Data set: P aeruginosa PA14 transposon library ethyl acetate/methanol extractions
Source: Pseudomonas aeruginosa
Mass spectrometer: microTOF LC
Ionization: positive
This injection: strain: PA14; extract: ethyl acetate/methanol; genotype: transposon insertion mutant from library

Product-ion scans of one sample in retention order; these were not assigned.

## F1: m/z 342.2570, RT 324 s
132.082 ... 25
159.071 ... 70
160.071 ... 100
162.000 ... 27
162.056 ... 18
171.071 ... 20
172.075 ... 88
173.080 ... 48
175.062 ... 26
184.081 ... 29
186.059 ... 19
188.075 ... 49
189.078 ... 24
198.095 ... 70
199.094 ... 20
200.099 ... 79
214.122 ... 23
216.102 ... 17
224.107 ... 31
226.116 ... 26
244.114 ... 18
254.154 ... 20
258.149 ... 27
260.174 ... 23
283.176 ... 22
313.249 ... 22
324.225 ... 75
325.236 ... 46

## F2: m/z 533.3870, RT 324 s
70.072 ... 5
81.070 ... 6
93.074 ... 6
95.083 ... 17
97.057 ... 7
107.086 ... 12
109.101 ... 7
111.113 ... 13
125.100 ... 11
129.059 ... 6
133.105 ... 9
135.115 ... 15
136.126 ... 5
137.136 ... 11
139.110 ... 13
153.127 ... 100
154.147 ... 5
156.148 ... 6
161.028 ... 6
161.133 ... 9
162.129 ... 10
163.147 ... 54
171.136 ... 36
172.140 ... 7
179.140 ... 17
181.159 ... 21
182.158 ... 9
197.156 ... 13
198.195 ... 7
199.173 ... 24
200.170 ... 4
258.163 ... 6
325.240 ... 6
531.372 ... 6

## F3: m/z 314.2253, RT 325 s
146.064 ... 22
147.067 ... 35
148.060 ... 16
159.068 ... 15
160.058 ... 13
162.056 ... 20
172.081 ... 9
173.086 ... 14
174.052 ... 28
175.061 ... 100
176.072 ... 7
186.062 ... 44
188.067 ... 39
189.072 ... 17
200.070 ... 11
202.082 ... 16
206.070 ... 14
210.088 ... 14
213.092 ... 9
226.134 ... 9
242.156 ... 12
260.051 ... 17
269.216 ... 9
272.205 ... 15
295.098 ... 14
312.031 ... 9
312.234 ... 49

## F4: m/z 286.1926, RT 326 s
130.068 ... 9
132.052 ... 5
148.071 ... 6
155.049 ... 6
156.076 ... 4
158.057 ... 5
172.073 ... 5
174.057 ... 11
175.064 ... 100
176.069 ... 19
184.073 ... 8
185.086 ... 4
186.056 ... 70
187.066 ... 10
188.070 ... 20
200.071 ... 14
201.077 ... 8
202.082 ... 12
212.097 ... 7
214.088 ... 7
271.197 ... 4
284.164 ... 6
284.332 ... 5

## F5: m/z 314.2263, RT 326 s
84.085 ... 11
113.024 ... 13
146.062 ... 15
147.070 ... 23
153.018 ... 13
159.072 ... 7
162.057 ... 9
169.018 ... 7
172.073 ... 9
174.058 ... 17
175.064 ... 100
176.068 ... 42
184.073 ... 7
185.078 ... 12
186.057 ... 55
187.074 ... 12
188.071 ... 23
189.093 ... 16
193.078 ... 10
200.076 ... 9
202.097 ... 13
211.754 ... 14
214.088 ... 14
215.087 ... 8
224.098 ... 9
227.084 ... 11
228.088 ... 8
258.092 ... 7
286.209 ... 11
296.331 ... 9
312.219 ... 32

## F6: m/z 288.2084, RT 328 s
105.033 ... 4
146.061 ... 9
147.068 ... 17
174.061 ... 4
175.064 ... 100
176.067 ... 6
177.076 ... 4
184.078 ... 4
186.059 ... 65
187.062 ... 22
188.064 ... 25
189.079 ... 6
196.075 ... 6
200.071 ... 15
201.079 ... 4
240.177 ... 5
242.038 ... 5
286.182 ... 82

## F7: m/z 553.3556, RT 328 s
163.146 ... 12
187.051 ... 9
211.133 ... 77
212.141 ... 12
219.135 ... 9
237.144 ... 19
241.106 ... 10
245.042 ... 18
256.140 ... 15
263.040 ... 10
282.212 ... 8
357.193 ... 83
358.203 ... 20
407.274 ... 100
408.276 ... 25
409.288 ... 13
410.306 ... 9
465.250 ... 11
550.605 ... 15

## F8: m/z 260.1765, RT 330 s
147.071 ... 15
158.065 ... 10
175.062 ... 100
176.069 ... 26
186.058 ... 9
187.068 ... 13
188.075 ... 27
202.091 ... 6
214.107 ... 9
258.148 ... 8

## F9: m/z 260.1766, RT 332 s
133.053 ... 9
146.058 ... 11
147.070 ... 32
165.072 ... 11
171.096 ... 7
175.065 ... 100
176.074 ... 20
186.051 ... 11
188.072 ... 9

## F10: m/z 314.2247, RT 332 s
107.087 ... 12
147.068 ... 12
148.075 ... 18
159.068 ... 16
170.105 ... 18
174.052 ... 13
175.062 ... 100
177.070 ... 18
178.043 ... 18
186.054 ... 53
188.076 ... 37
200.102 ... 14
201.068 ... 20
202.091 ... 15
214.088 ... 15
233.156 ... 12
247.161 ... 17
260.057 ... 17
296.347 ... 11
298.215 ... 21
312.221 ... 7

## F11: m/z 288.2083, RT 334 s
129.059 ... 4
142.057 ... 5
146.060 ... 11
147.059 ... 6
148.075 ... 5
158.060 ... 8
159.068 ... 7
172.079 ... 4
174.056 ... 8
175.062 ... 100
176.072 ... 14
179.100 ... 4
186.058 ... 75
187.059 ... 16
188.071 ... 28
190.079 ... 4
196.075 ... 5
200.078 ... 7
201.082 ... 6
202.085 ... 10
205.202 ... 5
215.078 ... 5
258.194 ... 5
270.184 ... 4
276.174 ... 7
286.183 ... 74

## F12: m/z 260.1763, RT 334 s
93.056 ... 10
146.058 ... 10
147.069 ... 19
148.067 ... 13
175.065 ... 100
176.068 ... 24
186.057 ... 29
188.085 ... 8
191.091 ... 7
201.082 ... 10
230.043 ... 12
258.143 ... 15

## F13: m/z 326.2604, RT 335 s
72.993 ... 41
146.999 ... 40
158.073 ... 34
159.070 ... 72
160.067 ... 66
168.083 ... 41
172.056 ... 40
177.143 ... 29
184.080 ... 100
185.086 ... 57
186.093 ... 29
186.224 ... 29
189.061 ... 38
190.030 ... 47
192.035 ... 32
198.097 ... 35
199.094 ... 32
221.112 ... 28
227.056 ... 41
271.123 ... 32
273.142 ... 29

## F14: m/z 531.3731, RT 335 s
81.072 ... 11
93.068 ... 9
95.088 ... 6
97.069 ... 5
119.082 ... 11
127.076 ... 5
133.102 ... 8
135.119 ... 34
137.132 ... 48
138.138 ... 5
153.129 ... 100
154.137 ... 8
155.140 ... 6
161.134 ... 68
162.137 ... 5
163.148 ... 6
171.139 ... 50
179.143 ... 28
181.160 ... 8
510.342 ... 5

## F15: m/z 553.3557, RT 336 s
89.066 ... 9
98.065 ... 11
167.003 ... 13
169.052 ... 15
171.138 ... 7
175.054 ... 13
187.066 ... 14
201.240 ... 11
211.130 ... 100
212.140 ... 6
227.104 ... 7
253.109 ... 8
263.123 ... 8
269.112 ... 7
270.180 ... 7
271.197 ... 8
286.177 ... 10
288.187 ... 6
289.009 ... 7
354.276 ... 6
357.191 ... 97
358.187 ... 19
363.258 ... 7
385.215 ... 14
386.218 ... 6
391.282 ... 7
407.272 ... 95
407.471 ... 7
408.282 ... 13
409.298 ... 34
410.286 ... 10
423.214 ... 7
424.217 ... 8
437.214 ... 15
438.214 ... 7
465.255 ... 12

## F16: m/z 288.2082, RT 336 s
83.089 ... 4
146.062 ... 5
147.068 ... 5
172.082 ... 4
175.064 ... 75
176.062 ... 5
186.060 ... 62
187.065 ... 4
188.073 ... 46
198.094 ... 12
200.074 ... 13
202.083 ... 8
215.106 ... 5
216.098 ... 6
245.142 ... 5
286.183 ... 100

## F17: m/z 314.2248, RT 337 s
134.067 ... 24
142.057 ... 27
147.069 ... 28
159.073 ... 34
171.063 ... 37
172.073 ... 26
174.052 ... 34
175.066 ... 57
186.057 ... 100
187.051 ... 32
188.070 ... 55
192.070 ... 30
198.079 ... 27
201.078 ... 24
217.130 ... 20
241.047 ... 24
241.988 ... 24
251.247 ... 20
296.326 ... 19
297.193 ... 26
312.188 ... 25

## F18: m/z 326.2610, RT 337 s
98.059 ... 23
146.034 ... 18
159.069 ... 53
160.067 ... 47
167.077 ... 29
168.092 ... 17
172.074 ... 100
175.071 ... 17
184.078 ... 61
185.079 ... 25
186.085 ... 25
187.225 ... 18
188.037 ... 20
190.034 ... 47
197.067 ... 28
203.098 ... 27
212.070 ... 19
221.112 ... 20
235.134 ... 21
237.115 ... 19
241.117 ... 19
274.144 ... 22
324.230 ... 21

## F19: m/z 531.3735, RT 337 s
81.074 ... 6
83.083 ... 5
93.072 ... 6
95.086 ... 22
97.068 ... 11
107.091 ... 6
109.104 ... 8
111.081 ... 11
119.087 ... 9
121.105 ... 5
129.132 ... 6
135.118 ... 31
136.127 ... 4
137.133 ... 15
153.129 ... 100
154.131 ... 4
155.144 ... 7
161.132 ... 24
162.146 ... 6
163.153 ... 18
164.157 ... 7
171.140 ... 38
175.063 ... 4
179.144 ... 25
181.158 ... 18
182.167 ... 4
197.156 ... 5
199.171 ... 24
214.219 ... 6
244.180 ... 6
255.977 ... 7
264.169 ... 6
329.218 ... 5
512.374 ... 4

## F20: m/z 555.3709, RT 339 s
169.050 ... 22
197.156 ... 7
211.128 ... 57
212.126 ... 11
227.104 ... 7
229.087 ... 9
233.108 ... 7
237.149 ... 27
239.168 ... 9
270.222 ... 8
280.182 ... 7
284.165 ... 8
285.714 ... 9
286.178 ... 7
296.173 ... 12
301.085 ... 9
308.216 ... 7
313.096 ... 30
314.107 ... 7
316.099 ... 11
357.189 ... 100
358.205 ... 16
359.201 ... 8
365.132 ... 9
383.205 ... 31
384.204 ... 12
385.228 ... 39
386.231 ... 8
407.290 ... 48
408.269 ... 10
409.291 ... 96
410.299 ... 17
437.211 ... 20
451.252 ... 8
537.357 ... 9
553.338 ... 25

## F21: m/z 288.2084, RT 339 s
92.063 ... 4
104.055 ... 5
130.064 ... 5
144.085 ... 6
146.059 ... 16
147.070 ... 14
162.062 ... 6
174.058 ... 8
175.064 ... 82
176.070 ... 5
184.082 ... 5
186.055 ... 50
187.056 ... 13
188.074 ... 67
189.079 ... 6
200.072 ... 5
202.087 ... 18
204.090 ... 6
212.116 ... 4
214.086 ... 4
217.102 ... 5
275.920 ... 7
286.182 ... 100

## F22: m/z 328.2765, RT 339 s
110.076 ... 4
118.066 ... 6
132.045 ... 4
146.035 ... 4
148.021 ... 4
159.067 ... 22
160.071 ... 5
161.077 ... 5
163.024 ... 4
172.076 ... 27
175.063 ... 6
184.078 ... 11
185.090 ... 9
186.089 ... 17
209.082 ... 7
212.116 ... 5
227.103 ... 6
326.058 ... 4
326.250 ... 100
326.380 ... 5

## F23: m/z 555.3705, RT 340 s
159.077 ... 7
169.052 ... 8
182.159 ... 6
187.056 ... 22
191.021 ... 8
211.133 ... 57
212.135 ... 10
239.164 ... 29
258.154 ... 5
259.148 ... 5
270.199 ... 7
286.174 ... 10
304.201 ... 7
313.096 ... 7
321.105 ... 7
327.083 ... 5
357.189 ... 96
358.192 ... 28
359.189 ... 8
363.308 ... 13
385.232 ... 13
386.234 ... 7
408.296 ... 6
409.295 ... 100
410.291 ... 34
411.209 ... 11
413.217 ... 7
415.254 ... 6
422.193 ... 6
423.202 ... 5
425.210 ... 9
438.255 ... 9
451.213 ... 7
535.328 ... 8
537.379 ... 6
553.322 ... 12

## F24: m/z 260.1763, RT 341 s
147.069 ... 7
158.066 ... 6
159.077 ... 6
162.061 ... 8
174.056 ... 7
175.065 ... 100
176.064 ... 11
184.004 ... 13
186.054 ... 8
188.069 ... 14
201.078 ... 8
258.164 ... 6

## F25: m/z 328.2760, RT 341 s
130.061 ... 5
133.058 ... 5
146.028 ... 5
159.070 ... 32
160.083 ... 5
172.088 ... 15
173.079 ... 5
176.077 ... 5
181.111 ... 4
182.098 ... 5
183.072 ... 5
184.075 ... 28
185.086 ... 14
186.087 ... 9
188.064 ... 4
192.035 ... 5
199.095 ... 5
231.089 ... 4
256.130 ... 5
326.251 ... 100
326.378 ... 5

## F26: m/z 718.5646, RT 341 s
95.086 ... 8
103.076 ... 6
121.100 ... 19
168.034 ... 11
219.221 ... 6
239.244 ... 9
240.168 ... 7
265.254 ... 14
282.277 ... 9
284.284 ... 8
308.160 ... 7
308.294 ... 6
315.125 ... 7
329.254 ... 9
339.293 ... 7
360.652 ... 6
413.217 ... 7
572.336 ... 10
575.490 ... 6
576.521 ... 10
577.333 ... 6
577.515 ... 100
578.529 ... 12
579.525 ... 5
715.443 ... 5

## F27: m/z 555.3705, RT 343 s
167.069 ... 6
193.124 ... 4
211.132 ... 71
212.138 ... 12
229.146 ... 5
239.169 ... 22
246.111 ... 4
252.157 ... 4
264.149 ... 5
271.198 ... 6
286.178 ... 11
288.209 ... 4
297.216 ... 6
301.097 ... 7
311.122 ... 5
313.094 ... 7
315.103 ... 4
323.199 ... 6
339.111 ... 5
357.190 ... 61
358.197 ... 15
359.199 ... 6
367.145 ... 4
383.175 ... 5
384.780 ... 4
385.224 ... 26
396.762 ... 5
409.294 ... 100
410.306 ... 19
411.203 ... 8
412.868 ... 5
420.152 ... 4
438.282 ... 5
451.244 ... 11
465.264 ... 5
553.337 ... 11

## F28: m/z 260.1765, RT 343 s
146.066 ... 13
159.069 ... 18
160.075 ... 15
175.064 ... 100
176.068 ... 15
187.078 ... 13
188.073 ... 28
227.124 ... 10
244.180 ... 21
258.144 ... 12

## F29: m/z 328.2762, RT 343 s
148.045 ... 7
158.058 ... 6
159.070 ... 33
160.083 ... 4
169.077 ... 7
172.077 ... 17
173.087 ... 17
184.075 ... 25
185.089 ... 10
186.094 ... 11
188.073 ... 6
192.040 ... 4
199.095 ... 5
203.108 ... 5
227.057 ... 8
241.088 ... 7
326.250 ... 100

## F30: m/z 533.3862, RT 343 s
69.073 ... 7
83.083 ... 15
85.100 ... 4
107.090 ... 7
111.084 ... 8
115.073 ... 5
135.117 ... 31
153.129 ... 100
154.132 ... 13
163.152 ... 66
171.140 ... 41
181.159 ... 69
182.165 ... 12
199.170 ... 40
217.185 ... 6
531.387 ... 5

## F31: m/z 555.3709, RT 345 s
109.108 ... 5
114.971 ... 6
169.048 ... 16
187.060 ... 10
187.121 ... 6
188.064 ... 8
211.132 ... 67
212.140 ... 6
213.139 ... 5
239.163 ... 43
281.165 ... 9
286.189 ... 6
300.102 ... 5
313.103 ... 10
314.108 ... 6
339.111 ... 7
357.186 ... 91
358.206 ... 9
371.210 ... 6
385.221 ... 40
386.245 ... 5
409.292 ... 100
410.293 ... 23
411.216 ... 12
412.181 ... 7
413.223 ... 6
437.228 ... 6
439.243 ... 6
443.286 ... 6
451.301 ... 12
465.251 ... 15
474.161 ... 5
493.125 ... 8
535.344 ... 9
536.365 ... 9
553.317 ... 10

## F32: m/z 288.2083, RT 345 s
116.074 ... 5
146.060 ... 16
147.068 ... 12
158.066 ... 5
162.049 ... 4
175.064 ... 56
176.069 ... 19
178.104 ... 6
184.079 ... 7
185.086 ... 4
186.057 ... 58
187.062 ... 8
188.078 ... 28
189.079 ... 5
197.175 ... 6
199.068 ... 5
200.074 ... 5
201.081 ... 6
230.121 ... 9
231.108 ... 5
268.173 ... 4
286.181 ... 100

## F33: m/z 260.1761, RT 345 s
128.070 ... 13
146.062 ... 13
147.073 ... 11
159.072 ... 18
160.083 ... 9
162.057 ... 10
175.064 ... 100
176.071 ... 12
186.055 ... 13
188.064 ... 24
188.186 ... 11
196.120 ... 8
244.175 ... 9
258.141 ... 13

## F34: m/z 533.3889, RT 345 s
83.086 ... 5
89.012 ... 5
93.066 ... 5
97.068 ... 12
98.071 ... 4
107.087 ... 15
111.114 ... 6
115.080 ... 5
121.103 ... 10
123.113 ... 4
125.101 ... 5
134.126 ... 7
135.120 ... 23
139.110 ... 6
153.129 ... 56
154.134 ... 18
163.149 ... 58
164.152 ... 5
171.140 ... 45
181.160 ... 100
182.165 ... 8
183.184 ... 5
189.149 ... 9
199.172 ... 29
327.210 ... 4
531.379 ... 5

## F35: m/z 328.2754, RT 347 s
94.067 ... 29
147.030 ... 39
159.067 ... 67
164.067 ... 30
172.071 ... 36
175.066 ... 53
177.008 ... 31
185.077 ... 100
187.094 ... 22
198.088 ... 55
205.083 ... 42
233.098 ... 39
245.101 ... 20
255.135 ... 26
266.047 ... 29
296.161 ... 21
326.238 ... 59

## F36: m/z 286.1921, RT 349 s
128.048 ... 9
146.061 ... 19
147.069 ... 12
156.084 ... 6
162.057 ... 6
173.095 ... 7
174.060 ... 23
175.064 ... 100
176.064 ... 11
184.081 ... 9
185.093 ... 5
186.058 ... 71
188.072 ... 12
189.077 ... 18
199.067 ... 6
200.075 ... 6
202.077 ... 13
203.098 ... 9
210.115 ... 6
216.098 ... 11
258.143 ... 5
284.154 ... 9
284.326 ... 11

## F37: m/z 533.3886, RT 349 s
81.070 ... 8
97.069 ... 7
107.086 ... 7
109.104 ... 5
111.111 ... 6
115.084 ... 5
121.102 ... 8
135.116 ... 18
136.118 ... 10
153.128 ... 100
154.127 ... 7
163.150 ... 58
164.151 ... 7
171.137 ... 45
172.140 ... 6
181.161 ... 81
182.161 ... 15
199.170 ... 44
200.173 ... 7

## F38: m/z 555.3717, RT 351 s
83.048 ... 15
123.941 ... 9
135.117 ... 15
187.059 ... 9
211.133 ... 89
212.141 ... 19
214.088 ... 8
239.168 ... 10
240.157 ... 9
259.106 ... 8
266.161 ... 9
270.183 ... 15
279.040 ... 12
286.166 ... 13
333.254 ... 9
357.193 ... 95
358.192 ... 7
385.224 ... 21
386.214 ... 26
409.291 ... 100
410.304 ... 12
411.302 ... 11
481.292 ... 13
531.785 ... 15
535.392 ... 15
552.371 ... 9

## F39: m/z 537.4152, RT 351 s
97.064 ... 51
98.071 ... 37
110.055 ... 34
135.109 ... 51
143.122 ... 36
153.128 ... 83
154.135 ... 88
159.076 ... 41
163.150 ... 63
164.153 ... 37
171.135 ... 58
172.140 ... 100
173.174 ... 53
181.159 ... 64
182.158 ... 37
199.176 ... 100
200.174 ... 42
211.151 ... 56
258.142 ... 36
270.190 ... 39
283.262 ... 34
316.233 ... 32
369.204 ... 39

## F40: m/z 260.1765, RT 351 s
120.076 ... 20
146.065 ... 24
147.076 ... 29
159.068 ... 25
172.073 ... 24
173.086 ... 26
174.052 ... 21
175.065 ... 100
176.078 ... 36
187.050 ... 16
188.077 ... 22
201.077 ... 18
